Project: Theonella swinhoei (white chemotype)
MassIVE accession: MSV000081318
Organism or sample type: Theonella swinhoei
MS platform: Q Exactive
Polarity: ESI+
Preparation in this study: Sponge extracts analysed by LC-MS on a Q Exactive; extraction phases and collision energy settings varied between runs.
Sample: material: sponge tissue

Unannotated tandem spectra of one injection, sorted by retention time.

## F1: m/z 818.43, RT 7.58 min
127.0976 9
270.1556 14
337.1851 11
434.2368 40
503.2642 8
505.2431 8
514.2386 29
516.2558 6
530.2714 37
531.2766 13
532.2556 32
548.2783 23
550.2757 11
645.3325 10
657.2989 11
673.3233 8
674.3386 8
675.3057 7
744.3777 23
754.6957 7
758.3918 8
766.3620 8
772.4098 13
773.4075 8
774.4096 26
784.3777 13
789.4059 9
800.4099 50
801.4073 58
802.4069 75
818.4288 999

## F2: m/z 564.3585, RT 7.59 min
70.0658 72
72.0815 24
86.0970 34
87.0445 96
89.0602 999
90.0636 37
107.0706 36
131.0702 44
133.0859 818
134.0892 45
147.0438 26
175.0965 32
177.1119 207
221.1391 29

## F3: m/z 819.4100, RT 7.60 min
434.2402 5
514.2413 12
530.2729 5
532.2557 12
548.2839 9
657.3043 10
728.3757 8
753.3649 8
771.3773 11
774.4001 11
784.3874 12
785.3870 11
788.4044 78
801.4079 24
802.4183 166
803.4133 24
817.4305 40
819.4200 999

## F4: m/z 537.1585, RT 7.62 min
70.0659 77
72.0814 40
84.0813 26
86.0970 93
129.1024 26
183.1496 29
358.1005 999
359.1036 165
374.0956 75
435.0643 32
451.0603 40
537.1589 844

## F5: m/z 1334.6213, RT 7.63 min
92.8994 7
162.9326 9
213.0862 9
245.0900 7
255.1101 36
312.1549 9
368.1570 10
369.1895 13
385.1794 48
423.3899 7
597.2628 169
598.2643 28
627.3037 8
679.3094 13
696.3308 25
732.3486 28
750.3454 8
912.4052 50
1011.4711 9
1106.5543 60
1107.5469 41
1170.5422 14
1187.5593 35
1188.5638 25
1316.6117 40
1317.6029 33
1334.6208 999

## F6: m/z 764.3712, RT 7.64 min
70.0658 129
72.0815 27
86.0970 39
120.0814 24
136.0763 23
167.0927 22
212.1402 25
222.1236 37
255.1452 67
328.1138 22
411.1518 21
711.3249 26
729.3401 83
746.3605 999
747.3642 506
764.3619 62

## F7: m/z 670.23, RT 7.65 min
159.0767 51
166.0860 278
167.0894 107
171.0798 48
185.0980 999
186.1057 684
207.1127 110
212.0067 438
214.0047 503
224.0833 84
229.0869 96
230.0957 185
235.1081 87
240.1017 83
253.1181 308
254.1211 169
306.1435 83
559.1971 49
573.8640 91
574.2034 47
574.5370 81
579.8737 105
580.2072 116
580.5422 137
580.8739 159
585.5444 86
585.8793 93
586.2086 153
586.5492 102
592.2162 82
592.5527 48
597.2620 92
598.2653 132
627.3828 81

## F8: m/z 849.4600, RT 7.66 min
243.1703 17
434.2389 27
470.3102 14
530.2738 28
537.1083 22
548.2822 21
732.3466 47
733.3495 22
758.3855 14
800.4081 15
801.3895 14
814.4200 27
815.4279 14
817.4316 78
818.4173 189
831.4456 636
832.4447 361
833.4247 93
847.4398 23
849.4545 999

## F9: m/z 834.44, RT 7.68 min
215.1389 34
406.2068 27
502.2368 31
520.2473 22
534.2660 20
548.2859 23
631.3212 21
659.3141 26
754.3187 32
786.3920 39
800.4012 28
802.4180 28
803.4141 692
807.4492 24
816.4343 108
817.4300 999
834.4344 393

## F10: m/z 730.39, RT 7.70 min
269.1606 23
653.3434 23
663.3268 24
680.3506 54
681.3397 61
698.3605 847
699.3635 352
712.3808 27
730.3868 999

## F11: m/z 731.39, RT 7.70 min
167.0926 52
269.1595 39
304.1293 32
653.3425 31
663.3264 28
664.3284 21
669.3151 42
672.3180 26
680.3519 73
681.3404 88
682.3446 46
687.3179 33
697.3058 46
698.3608 999
699.3630 566
700.3651 154
712.3779 28
714.3333 149
715.3185 65
731.3907 675

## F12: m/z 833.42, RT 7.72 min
284.1723 7
434.2388 9
435.2424 5
481.2435 8
503.2600 6
505.2433 6
514.2408 17
530.2719 12
531.2750 8
532.2476 10
548.2838 12
550.2621 11
671.3091 13
689.3279 6
740.3746 6
756.3983 5
758.3814 8
781.3994 5
785.3950 5
788.4114 8
789.4178 7
798.4050 12
799.3962 13
800.3998 6
802.4191 45
803.4169 17
815.4148 20
816.4327 162
817.4214 23
831.4459 43
833.4262 999

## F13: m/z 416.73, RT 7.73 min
70.0658 999
71.0692 36
72.0451 48
86.0970 28
112.1123 33
127.0979 47
142.0863 39
167.1541 30
171.0873 52
195.1489 30
221.1281 26
256.1767 166
284.1710 93
297.1549 77
301.1978 32
337.1880 26
339.1747 27
341.1924 102
353.1925 352
354.1948 70
359.6831 32
366.1760 26
370.2191 61
373.6999 46
388.2130 56
394.2083 323
394.7157 26
395.2120 63
402.2291 136
402.7312 62
403.2204 78
403.7192 31
408.2110 155
408.7126 79
410.2500 116
412.2260 32

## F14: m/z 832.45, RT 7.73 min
127.0975 14
284.1709 22
337.1860 13
394.2089 15
434.2390 61
435.2417 18
436.2127 9
462.2368 12
479.2612 18
503.2639 27
505.2419 17
514.2393 38
530.2711 58
531.2762 20
532.2521 24
548.2816 41
549.2841 18
550.2571 25
659.3489 19
671.3157 26
687.3445 18
688.3470 12
739.3782 7
740.3724 19
758.3847 18
772.4036 12
786.4183 30
787.4247 17
788.4011 17
789.4276 14
798.3867 21
803.4254 16
814.4224 50
815.4202 60
816.4033 60
832.4472 999

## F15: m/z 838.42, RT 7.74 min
802.4029 43
803.4055 23
804.4156 48
805.4214 123
806.4247 32
818.4332 88
819.4150 999
820.4153 573
821.4171 172
836.4418 149
838.4283 623

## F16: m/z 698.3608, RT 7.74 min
54.0396 37
70.0659 374
72.0815 65
84.0815 46
86.0968 399
91.0172 42
120.0808 50
129.1023 192
136.0767 52
167.0927 56
680.3469 185
681.3418 64
698.3595 999

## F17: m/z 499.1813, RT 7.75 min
115.0504 34
136.0756 213
147.0439 999
148.0472 85
165.0546 50
182.0810 392
183.0847 34
193.0968 47
204.0653 435
205.0687 47
239.1021 105
261.0865 93
296.1232 27
318.1067 25
335.1341 31

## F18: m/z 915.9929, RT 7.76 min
212.1026 229
223.9699 149
225.9681 165
226.1182 164
237.0013 340
238.9997 278
265.9804 904
267.9785 921
283.0075 442
285.0048 389
340.0289 393
341.1451 363
342.0258 354
397.0537 150
399.0467 149
494.1029 999
495.1064 226
496.1012 953
497.1028 254
597.1481 176
835.3983 91
853.4291 145
879.3148 87
879.6522 160
897.3925 553
898.3998 310
899.4024 83
901.3214 158

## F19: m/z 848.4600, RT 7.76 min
434.2396 27
530.2726 21
548.2823 25
814.4196 29
816.4343 50
817.4354 32
831.4454 999
848.4553 160

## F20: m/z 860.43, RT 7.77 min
127.0972 6
270.1541 5
354.2140 5
394.2068 10
446.1997 8
515.2335 8
559.2577 17
560.2477 26
628.1388 5
800.4193 6
800.7308 7
801.3991 7
816.4344 11
818.8792 6
825.3995 27
826.3901 29
827.3931 17
829.3940 29
834.3839 38
834.8839 46
835.3792 43
835.8813 28
841.3867 58
841.8877 48
842.3914 56
842.8859 24
843.4045 111
843.8716 11
844.4094 8
850.3970 58
850.8898 79
851.3912 58
851.8973 32
860.4352 999

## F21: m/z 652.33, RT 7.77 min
90.0633 25
131.0702 49
133.0858 728
134.0892 37
175.0961 47
177.1119 222
178.1149 22
183.1490 30
211.1432 24
221.1382 36
251.1020 29
293.1239 302
294.1266 35
342.2022 81
498.3032 35
503.2596 39
590.3288 53
634.3186 999
635.3194 400

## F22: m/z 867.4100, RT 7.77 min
243.1698 84
244.1723 39
261.1259 52
284.1713 37
452.1960 33
532.2531 34
548.2349 37
566.2373 29
732.3470 104
733.3501 31
750.3546 48
816.4094 32
817.4051 43
818.4111 91
833.4246 276
834.4277 999
835.4056 633
836.3934 238
847.4366 124
848.4413 470
848.8984 43
849.4116 712
849.8921 31
850.4251 506
851.3976 33
858.3939 46
865.4510 587

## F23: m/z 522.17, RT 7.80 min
183.1494 22
231.1333 22
301.0790 24
358.1003 999
359.1033 220
360.1058 31
522.1666 536

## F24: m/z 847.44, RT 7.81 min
243.1701 8
434.2413 6
450.2385 6
515.2249 6
530.2683 6
548.2838 7
560.2474 9
564.2737 7
685.3217 5
709.5750 6
756.4062 6
772.4070 6
803.4180 18
812.3967 8
815.3844 9
816.4340 105
817.4293 42
828.4052 7
829.4044 42
830.4182 40
831.4457 168
847.4354 999

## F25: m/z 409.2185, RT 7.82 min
70.0658 999
71.0691 38
86.0969 24
127.0979 40
142.0863 35
156.0764 33
167.1539 26
171.0875 39
195.1493 26
205.1223 26
221.1281 33
233.1491 38
242.1608 122
247.1464 25
270.1554 86
287.1820 27
297.1552 103
327.1769 83
337.1872 39
338.1826 29
339.1769 393
340.1801 65
353.1926 40
356.2030 49
366.6927 72
367.1933 32
368.2397 46
380.1927 31
386.7119 24
394.2077 423
395.2198 370
395.7225 177
396.2346 233
397.2374 50
401.2029 38
409.2182 65

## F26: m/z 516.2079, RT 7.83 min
70.0658 29
86.0968 26
115.0503 30
136.0756 225
147.0439 999
148.0473 93
165.0541 38
182.0810 514
183.0840 46
193.0970 45
204.0653 628
205.0689 80
239.1022 163
261.0865 172
296.1234 103
307.1375 26
318.1077 91
335.1350 47
481.1704 27

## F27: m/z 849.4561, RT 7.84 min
70.0657 163
119.1072 18
127.0976 83
131.9475 20
149.9471 16
224.1025 115
243.1700 338
244.1752 23
270.1557 36
293.1243 35
294.1549 23
310.1504 68
311.1824 33
339.1763 33
434.2397 108
496.0358 20
530.2687 90
531.2756 20
532.2488 20
548.2820 104
562.2939 30
817.4294 432
818.4280 264
831.4453 288
832.4525 128
849.4547 999

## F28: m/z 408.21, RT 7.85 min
58.0659 26
70.0658 999
71.0691 22
127.0981 39
142.0862 27
156.0766 27
165.1388 23
167.1541 35
171.0876 36
193.1330 23
195.1484 31
221.1279 41
233.1498 74
242.1608 118
247.1467 28
270.1555 113
287.1821 28
297.1554 127
311.1816 21
327.1769 77
337.1864 40
339.1769 469
340.1799 47
353.1931 48
356.2038 58
366.6923 93
367.1950 31
368.2400 58
380.1907 32
386.2160 37
386.7112 32
394.2079 535
395.2206 589
395.7226 173
396.2346 287
397.2368 35

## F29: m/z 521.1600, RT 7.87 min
183.1490 17
231.1337 26
301.0794 15
340.0893 20
358.1002 716
359.1037 107
521.1635 999

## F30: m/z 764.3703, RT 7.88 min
70.0658 64
167.0931 32
190.0858 29
194.0926 21
212.1393 27
222.1234 21
269.1615 46
304.1289 32
365.1934 28
687.3261 25
688.3266 25
697.3098 40
714.3342 90
715.3279 90
716.3235 22
732.3450 999
733.3480 478
746.3627 57
747.3663 22
764.3715 142

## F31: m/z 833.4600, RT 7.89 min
514.2372 92
530.2705 78
532.2538 71
548.2795 80
550.2698 65
756.4002 55
799.3918 67
802.4194 262
815.4178 109
816.4335 999
817.4311 308
831.4506 122

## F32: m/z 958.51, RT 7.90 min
148.8862 10
220.1237 12
227.9225 12
435.9167 18
468.8406 20
521.1628 24
732.3401 54
754.3195 20
764.3674 20
831.4450 171
832.4470 105
914.5170 92
915.5139 36
951.1211 20
958.5079 999

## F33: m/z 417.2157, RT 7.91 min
70.0658 999
71.0691 55
72.0450 35
86.0969 33
89.0601 28
92.1062 30
112.1122 42
127.0975 46
142.0864 35
167.1539 26
171.0880 48
195.1483 25
221.1284 37
256.1765 141
284.1707 98
297.1550 68
341.1918 100
353.1924 320
354.1941 58
359.6850 36
370.2199 59
373.6995 35
394.2084 310
394.7161 42
395.2117 87
399.2063 30
402.2299 136
402.7310 75
403.2206 89
403.7236 41
408.2121 151
408.7111 97
409.2151 33
410.2502 78
412.2295 26
417.2167 49

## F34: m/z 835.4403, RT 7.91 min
61.0852 31
70.0659 160
72.9498 32
98.9360 36
127.0979 46
132.9681 36
184.2020 35
229.1530 56
236.9991 36
256.2889 40
270.1539 44
434.2399 145
530.2712 75
548.2880 64
803.4144 171
817.4312 999
818.4330 570
835.4391 898

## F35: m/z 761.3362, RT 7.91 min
185.0920 464
212.1027 391
213.0867 484
707.3201 446
746.3298 288
746.6638 543
746.9951 567
747.3283 393
750.3220 294
752.3385 444
752.6779 336
755.6649 651
755.9962 823
756.3269 507
756.6575 428
761.3362 999

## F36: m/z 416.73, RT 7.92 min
70.0658 999
71.0692 36
72.0450 41
86.0970 29
89.0602 26
112.1124 38
127.0980 49
133.0859 29
142.0859 36
167.1541 27
171.0874 47
195.1491 31
221.1282 27
256.1766 136
284.1705 90
297.1547 66
301.1973 27
341.1923 93
353.1926 335
354.1956 65
359.6861 34
370.2191 66
373.6994 49
394.2079 306
394.7158 28
395.2107 60
399.2090 21
402.2296 166
402.7309 75
403.2210 59
403.7219 26
408.2116 135
408.7112 63
410.2506 93
411.2549 28
412.2313 23

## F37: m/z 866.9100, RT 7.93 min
243.1701 101
514.2406 20
816.4021 65
817.4041 31
833.4241 999
834.4272 824
835.4304 237
841.3828 90
841.8773 112
842.3861 76
842.8876 26
847.4389 203
848.4509 170
849.4141 161
850.4045 61
857.4028 151
857.9025 159
858.3983 94
858.9051 23
866.9132 24

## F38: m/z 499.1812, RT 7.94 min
115.0505 25
136.0756 189
147.0439 999
148.0472 93
165.0543 53
182.0811 363
183.0844 36
193.0968 56
204.0653 373
205.0686 48
239.1020 101
261.0869 96
262.0897 22
296.1234 30
318.1072 27
335.1351 38

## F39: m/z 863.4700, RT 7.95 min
243.1699 44
434.2408 14
530.2717 12
546.2689 18
548.2805 11
562.3008 11
595.3542 13
732.3429 20
772.4008 17
814.4243 22
815.4101 16
828.4200 13
831.4459 371
832.4415 284
833.4268 61
844.4157 12
845.4556 150
846.4274 234
847.4407 24
861.4379 13
863.4710 999

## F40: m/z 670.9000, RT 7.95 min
185.0979 999
186.1056 315
212.0067 743
213.0103 80
214.0046 894
215.0080 83
269.1104 161
328.1838 971
329.1863 252
340.1847 121
372.1726 144
554.1977 88
559.8689 81
560.2040 88
563.5330 87
568.8708 121
569.2072 130
569.5397 151
574.2104 127
574.5422 160
574.8768 304
575.2080 190
575.5394 167
575.8759 87
580.2143 133
580.5494 196
580.8806 301
581.2150 254
581.5438 168
586.2174 168
586.5485 87
586.8801 103
587.2198 156
